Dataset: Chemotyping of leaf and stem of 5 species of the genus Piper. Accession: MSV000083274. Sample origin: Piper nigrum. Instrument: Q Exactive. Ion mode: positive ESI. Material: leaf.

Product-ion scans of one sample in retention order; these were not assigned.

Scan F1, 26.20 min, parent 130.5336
       MZ       int
-------------------
 113.9640      2600
 110.0204       557
  96.0098       835
  87.0046     10000
  77.9994      1306
  74.0972       367

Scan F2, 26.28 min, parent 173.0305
       MZ       int
-------------------
 173.0298       630
 150.0143     10000
 149.9409       453
 132.0038      2424
 122.0195      3403

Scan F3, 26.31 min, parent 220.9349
       MZ       int
-------------------
 101.0601       355
  90.9772     10000
  87.0444      1167
  59.0499       733

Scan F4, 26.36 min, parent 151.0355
       MZ       int
-------------------
 151.0351       947
 146.0300      1881
 128.0196     10000
 118.0351      1062
 110.0090      1884
 105.0038      1320
 100.0250      3301
  89.0603      8306
  87.0046      1226
  86.9933      1169
  82.0144       923
  68.9829       629

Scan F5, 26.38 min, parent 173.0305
       MZ       int
-------------------
 173.0303       583
 150.0143     10000
 149.9405       452
 132.0039      2434
 131.9300       329
 122.0196      3435
  99.0038       467

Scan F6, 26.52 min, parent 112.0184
       MZ       int
-------------------
  98.0077      8105
  89.0025     10000

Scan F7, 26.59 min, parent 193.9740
       MZ       int
-------------------
 189.8563       362
 170.9732     10000
 170.9587      2401
 156.9578       680
 153.0333       689
 152.9623       377
 152.9480      2371
 148.0276      1573
 142.9782      1416
 141.9706      3059
 135.0443      5329
 130.0172      5521
 125.9640       373
 112.0068       388
 111.9689       562
 108.9617      3429
 107.9601       697
  82.9338       329
  60.0533       320
  59.0499      2083
  58.0659      2050

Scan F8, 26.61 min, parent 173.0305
       MZ       int
-------------------
 173.0300       479
 150.0143     10000
 149.9404       393
 132.0038      2368
 122.0195      3489
  99.0038       455

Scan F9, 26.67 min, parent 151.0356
       MZ       int
-------------------
 151.0355       886
 146.0299      2295
 136.0521       994
 128.0196     10000
 118.0353      1257
 110.0090      1512
 105.0040      1172
 100.0249      3613
  89.0603      8809
  87.0046      1338
  86.9934       927
  82.0145       904

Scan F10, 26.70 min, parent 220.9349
       MZ       int
-------------------
 109.1018       330
  90.9772     10000
  87.0446      1109
  59.0499       841

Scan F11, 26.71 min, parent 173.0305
       MZ       int
-------------------
 173.0305       690
 150.0143     10000
 149.9407       398
 132.0038      2489
 122.0195      3879
  99.0040       507

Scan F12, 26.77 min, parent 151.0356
       MZ       int
-------------------
 151.0348      1040
 146.0302      2017
 136.0520       795
 128.0195     10000
 118.0353      1088
 110.0090      1941
 105.0040      1294
 100.0250      3447
  89.0603      9795
  87.0046      1458
  86.9932       771
  82.9454       305
  82.0144       978

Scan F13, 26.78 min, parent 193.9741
       MZ       int
-------------------
 170.9733     10000
 170.9590      2675
 155.9745       480
 153.0326      1264
 152.9631       391
 152.9492      1569
 148.0274       688
 142.9785      1820
 141.9706      3527
 135.1166       508
 135.0443      5082
 130.0169      5627
 108.9613      2558
 107.9598       539
 107.0494       356
 101.0602       661
  77.0848       327
  59.0500      2353
  58.0659      1875

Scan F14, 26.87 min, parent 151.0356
       MZ       int
-------------------
 151.0349       723
 146.0298      1871
 128.0195     10000
 118.0350      1088
 110.0090      1738
 105.0039      1388
 100.0249      2551
  89.0603      7896
  87.0045      1241
  86.9931       699
  82.0145       840

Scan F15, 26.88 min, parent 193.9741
       MZ       int
-------------------
 178.9908       433
 170.9734     10000
 170.9588      3004
 156.9582       450
 153.0331       638
 152.9486      2211
 148.0278       737
 142.9784      1452
 141.9706      3603
 135.0444      5526
 130.0169      5694
 115.1096       344
 112.0067       505
 111.9690       419
 108.9615      3062
 107.9600       439
 101.0603       559
  84.0118       470
  82.9337       678
  60.0533       447
  59.0500      1789
  58.0660      1919

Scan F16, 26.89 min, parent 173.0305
       MZ       int
-------------------
 173.0307       651
 150.0143     10000
 149.9408       347
 132.0039      2637
 122.0196      3535
  99.0038       537

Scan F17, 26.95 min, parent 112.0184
       MZ       int
-------------------
  98.0078      5566
  89.0024     10000

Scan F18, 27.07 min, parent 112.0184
       MZ       int
-------------------
  98.0078      4609
  89.0025     10000
  88.0047       441

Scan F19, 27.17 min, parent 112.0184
       MZ       int
-------------------
  98.0077      5845
  89.0024     10000
  88.0048       394

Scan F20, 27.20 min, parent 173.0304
       MZ       int
-------------------
 173.0300       610
 150.0143     10000
 149.9406       469
 132.0038      2159
 122.0196      3225
 109.1018       390
  99.0039       404

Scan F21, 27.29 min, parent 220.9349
       MZ       int
-------------------
  90.9772     10000
  87.0445       868
  59.0499       410
  57.0707      1143

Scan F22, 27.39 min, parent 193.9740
       MZ       int
-------------------
 170.9734     10000
 170.9588      2532
 156.9576       535
 153.0328       568
 152.9491      2420
 148.0275      1676
 142.9785       847
 141.9705      3658
 135.0444      5914
 130.0172      7637
 127.8278       400
 112.0067       382
 111.9688       558
 108.9614      2671
 107.9599       651
 101.0602       811
 100.9108       379
  82.9334       451
  70.9931       338
  60.0532       579
  59.0498      1772
  58.0659      2090

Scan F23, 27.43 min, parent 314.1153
       MZ       int
-------------------
 314.1147     10000
 299.0915      2493
 297.1125       197
 285.0758       128
 283.0966       530
 279.2309       126
 271.0966       949
 269.0810       118
 268.0730       155
 267.0652      1787
 253.0859       123
 245.0813       178
 239.0705       426
 237.0544       514
 179.0704       850
 167.0699       129
 160.0520       120
 154.0624       260
 151.0755       249
 148.0518       187
 147.0441       114
 135.0444       257

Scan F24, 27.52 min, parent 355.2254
       MZ       int
-------------------
 323.1281       569
 314.1150     10000
 308.1044       701
 299.0915      1259
 283.0965       648
 282.0889       572
 267.0656       657
 233.1174      2181
 218.0939      1002
 202.0990       460
 201.0912      1259
 194.0939       410
 193.0861      2198
 192.0782       728
 181.0861      1326
 179.0704       696
 167.0704      1412
 163.0755       619
 162.0675       379
 161.0599       869
 149.0599      2891
 135.0442      3271

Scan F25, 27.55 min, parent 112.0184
       MZ       int
-------------------
  98.0077      5059
  89.0025     10000
  88.0045       412
  79.9971       431

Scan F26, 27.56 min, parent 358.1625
       MZ       int
-------------------
 358.1643      3540
 317.1236     10000
 316.1218      4087
 302.1003       562
 297.2984       616
 270.0739       463
 235.1228       587
 221.1038       492
 196.0946       690
 194.0871       482
 183.0912       538
 180.0747       502
 168.0740       425
 162.0635       561
 152.0686       405
 151.0654       752
 150.0629       840
 149.0602       741
 137.0496       804
 136.0472      2095
 135.0443      1847
  60.0565       755

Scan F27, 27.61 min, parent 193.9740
       MZ       int
-------------------
 170.9734     10000
 170.9588      3509
 152.9487      2176
 148.0276      1894
 142.9782      1711
 141.9704      3882
 135.1170       416
 135.0444      5483
 130.0168      6071
 125.9640       524
 119.9631       352
 112.0066       491
 108.9615      2713
 107.9603       608
 107.0494       487
 103.0767       494
 101.0605       546
  82.9339       493
  60.0533       332
  59.0499      2105
  58.0659      1705

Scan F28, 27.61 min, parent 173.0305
       MZ       int
-------------------
 173.0303       484
 150.0144     10000
 149.9405       400
 132.0038      2487
 122.0196      3464
  99.0038       456

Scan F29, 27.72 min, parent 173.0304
       MZ       int
-------------------
 173.0303       496
 150.0143     10000
 149.9406       343
 132.0036      2323
 122.0195      3127
  99.0038       317

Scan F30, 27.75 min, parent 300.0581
       MZ       int
-------------------
 283.1744       408
 151.0245      1064
 150.0208      1588
 149.0288      1094
 148.0250      1439
 119.0523      2242
 118.0489      3516
 117.0569      6411
 116.0532     10000
  90.0180       876
  89.0602       373
  89.0256       865
  88.0221      2472
  72.0815       454
  59.9910       382

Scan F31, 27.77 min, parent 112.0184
       MZ       int
-------------------
 107.0132       334
  98.0078      6104
  89.0025     10000

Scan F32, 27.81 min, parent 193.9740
       MZ       int
-------------------
 170.9732     10000
 170.9585      3595
 155.9737       411
 153.0322       358
 152.9482      2208
 148.0271       696
 147.9567       380
 142.9784       758
 141.9704      3519
 135.0441      5159
 133.9366       511
 130.0169      5182
 125.9648       454
 112.0066       342
 108.9612      3206
 107.9605       493
 101.0599       550
  64.0164       486
  63.9297       351
  60.0532       507
  59.0499      1824
  58.0659      1664

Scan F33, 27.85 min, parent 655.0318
       MZ       int
-------------------
 358.9802     10000
 229.9730      1317
 116.0532      2698
  88.0221       446

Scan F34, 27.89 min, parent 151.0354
       MZ       int
-------------------
 151.0350       656
 146.0300      1925
 128.0196     10000
 118.0351      1311
 110.0091      1642
 105.0039      1365
 100.0249      3296
  89.0603      7593
  86.9935       712
  82.0146       760

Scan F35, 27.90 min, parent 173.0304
       MZ       int
-------------------
 173.0303       553
 150.0142     10000
 149.9406       358
 132.0038      2318
 122.0195      3591
  99.0036       460

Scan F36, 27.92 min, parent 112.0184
       MZ       int
-------------------
  98.0077      6177
  97.0100       346
  89.0025     10000

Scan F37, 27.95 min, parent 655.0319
       MZ       int
-------------------
 358.9802     10000
 229.9731      1350
 116.0532      2639
  88.0221       402

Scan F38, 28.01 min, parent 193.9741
       MZ       int
-------------------
 177.1138       437
 170.9733     10000
 170.9590      4190
 153.0322       504
 152.9480      3580
 148.0274      2428
 147.9575       650
 142.9780      1884
 141.9710      4247
 135.0443      7692
 130.0170      7091
 119.9197       424
 112.0063       653
 111.9684       597
 108.9613      4094
 107.9602       768
 101.0602      1083
  95.1226       451
  60.0533      1079
  59.0499      2858
  58.0659      2561
  57.0074       464

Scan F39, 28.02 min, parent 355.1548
       MZ       int
-------------------
 355.1520      6362
 323.1277       751
 314.1150     10000
 308.1045       766
 299.0910      1411
 283.0969       605
 282.0882       648
 267.0654       785
 233.1172      1993
 218.0940      1105
 201.0913      1813
 193.0864      2151
 187.0755       628
 181.0862      1450
 179.0699       786
 167.0705      2324
 163.0755       691
 161.0598      1014
 151.0757       623
 149.0599      3804
 135.0442      4033
  60.0564       773

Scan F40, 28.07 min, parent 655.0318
       MZ       int
-------------------
 358.9801     10000
 229.9728      1340
 116.0532      2639
  88.0221       382

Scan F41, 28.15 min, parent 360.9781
       MZ       int
-------------------
 360.9776      9131
 231.9713      2172
 229.9726       484
 118.0487       788
 116.0532     10000
  88.0221      2229
  72.0814       581

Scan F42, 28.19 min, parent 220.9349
       MZ       int
-------------------
 101.0601       310
  90.9772     10000
  87.0446      1183
  59.0499       335

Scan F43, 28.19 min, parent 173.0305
       MZ       int
-------------------
 173.0303       629
 150.0143     10000
 149.9405       427
 132.0038      2230
 122.0196      3137
  99.0037       426

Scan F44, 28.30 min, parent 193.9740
       MZ       int
-------------------
 188.9680       473
 170.9732     10000
 170.9589      3908
 153.0333       552
 152.9487      2331
 148.0273       675
 142.9786       879
 141.9709      3796
 135.1171       525
 135.0442      7100
 130.0170      7277
 112.0067       658
 111.9687       571
 108.9614      3073
 107.9602       639
 101.0606       727
  82.9624       438
  82.9341       567
  64.0165       597
  60.0532       861
  59.0499      1946
  58.0660      2023

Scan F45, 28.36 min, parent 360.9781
       MZ       int
-------------------
 360.9777      9302
 231.9713      2649
 229.9725       444
 118.0488       711
 116.0532     10000
  88.0222      2222
  72.0815       435

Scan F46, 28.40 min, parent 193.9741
       MZ       int
-------------------
 177.1140       459
 170.9734     10000
 170.9589      3715
 169.9606       501
 152.9478      2525
 148.0269       885
 142.9783      1749
 141.9706      3217
 135.1170       493
 135.0445      5949
 130.0170      7387
 116.8596       470
 112.0063       595
 108.9614      4257
 107.9602       872
 101.0600       435
 100.0760       585
  82.9338       534
  60.0534       625
  59.0499      2516
  58.9786       412
  58.0660      2453

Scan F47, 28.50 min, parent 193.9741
       MZ       int
-------------------
 170.9733     10000
 170.9590      4304
 156.9584       733
 156.9464       517
 152.9494      3601
 142.9781      1075
 141.9705      3243
 135.0443      6677
 130.0170      7148
 112.0067       609
 111.9847       666
 108.9616      4026
 107.9606       719
 102.0219       498
 101.0602       614
  81.9462       468
  64.0166       654
  60.0532       588
  59.0499      2882
  58.0659      2513

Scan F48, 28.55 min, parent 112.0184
       MZ       int
-------------------
  98.0078      5322
  89.0025     10000

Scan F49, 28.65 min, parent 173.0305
       MZ       int
-------------------
 173.0306       447
 150.0143     10000
 132.0038      2549
 122.0196      3398
  99.0037       471

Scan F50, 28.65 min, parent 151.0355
       MZ       int
-------------------
 151.0352       858
 146.0298      1786
 128.0196     10000
 118.0349      1099
 110.0090      1880
 105.0036      1403
 100.0249      3652
  89.0603      9570
  87.0045       873
  86.9934       941
  82.0145       902

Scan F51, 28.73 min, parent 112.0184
       MZ       int
-------------------
  98.0077      4976
  89.0025     10000
  88.0050       357

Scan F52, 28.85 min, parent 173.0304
       MZ       int
-------------------
 173.0304       573
 150.0142     10000
 149.9406       369
 132.0036      2395
 122.0195      3342
  99.0037       443

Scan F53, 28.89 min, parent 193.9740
       MZ       int
-------------------
 193.9738       557
 170.9732     10000
 170.9590      3367
 156.9574       612
 153.0329      1036
 152.9479      3695
 148.0275      2187
 142.9782      2252
 141.9704      3665
 135.0440      7348
 130.0168      8362
 129.0201       609
 112.0061       753
 108.9615      3124
 107.9603       717
 105.0931       529
 101.0602      1932
  82.9334       546
  64.0163       568
  60.0532       702
  59.0499      3443
  58.0658       837

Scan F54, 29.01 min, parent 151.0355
       MZ       int
-------------------
 151.0350       315
 146.0300      1929
 128.0195     10000
 118.0352      1462
 110.0092      1720
 105.0038      1451
 100.0248      2993
  89.0603      8457
  87.0048      1556
  86.9934       589
  82.0144       733

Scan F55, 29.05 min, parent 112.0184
       MZ       int
-------------------
 107.0132       439
  98.0079      6069
  89.0026     10000

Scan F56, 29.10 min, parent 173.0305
       MZ       int
-------------------
 173.0307       447
 150.0143     10000
 149.9407       330
 132.0038      2549
 122.0196      3445
  99.0037       637

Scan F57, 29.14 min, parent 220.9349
       MZ       int
-------------------
  90.9772     10000
  87.0447      1464
  80.9486       313
  59.0500       721

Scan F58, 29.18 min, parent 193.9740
       MZ       int
-------------------
 193.9751       452
 178.9905       375
 170.9733     10000
 170.9590      2682
 155.9758       420
 152.9487      2371
 148.0274       727
 142.9783      1886
 141.9711      2435
 141.8722       384
 135.1170       480
 135.0442      5921
 130.0168      5070
 125.9641       735
 112.0065       482
 111.9695       365
 110.0215       372
 108.9616      2359
 101.0599       423
  60.0533       382
  59.0499      2207
  58.0660       754

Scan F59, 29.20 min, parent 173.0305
       MZ       int
-------------------
 173.0300       475
 150.0143     10000
 149.9405       396
 132.0038      2551
 122.0196      3442
  99.0038       397

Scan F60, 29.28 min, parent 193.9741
       MZ       int
-------------------
 170.9733     10000
 170.9589      3254
 155.9753       532
 152.9486      3531
 148.0272      1036
 142.9781      1914
 141.9704      3959
 137.8895       411
 135.1163       534
 135.0442      7576
 130.0170      7305
 127.0875       524
 125.9646       660
 112.0067       657
 108.9617      4490
 107.9603       545
  82.9339       701
  64.0160       415
  60.0534       776
  59.0499      2816
  58.0659      2773

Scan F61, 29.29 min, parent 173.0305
       MZ       int
-------------------
 173.0306       657
 150.0143     10000
 149.9407       388
 132.0038      2474
 122.0196      3528
  99.0038       379

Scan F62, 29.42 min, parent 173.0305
       MZ       int
-------------------
 173.0301       500
 150.0143     10000
 149.9401       328
 132.0038      2385
 122.0195      3535
  99.0037       513

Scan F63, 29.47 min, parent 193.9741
       MZ       int
-------------------
 180.2300       391
 170.9734     10000
 170.9588      3671
 170.1074       409
 155.9746       803
 152.9485       921
 148.0277       896
 143.9754       746
 142.9785      2151
 141.9705      3490
 135.1170       554
 135.0442      5951
 130.0172      5574
 125.9645       579
 108.9615      3677
 107.9603       516
 101.0605      1012
  87.8726       383
  82.9340       440
  60.0534       965
  59.0500      2038
  58.0659      2294
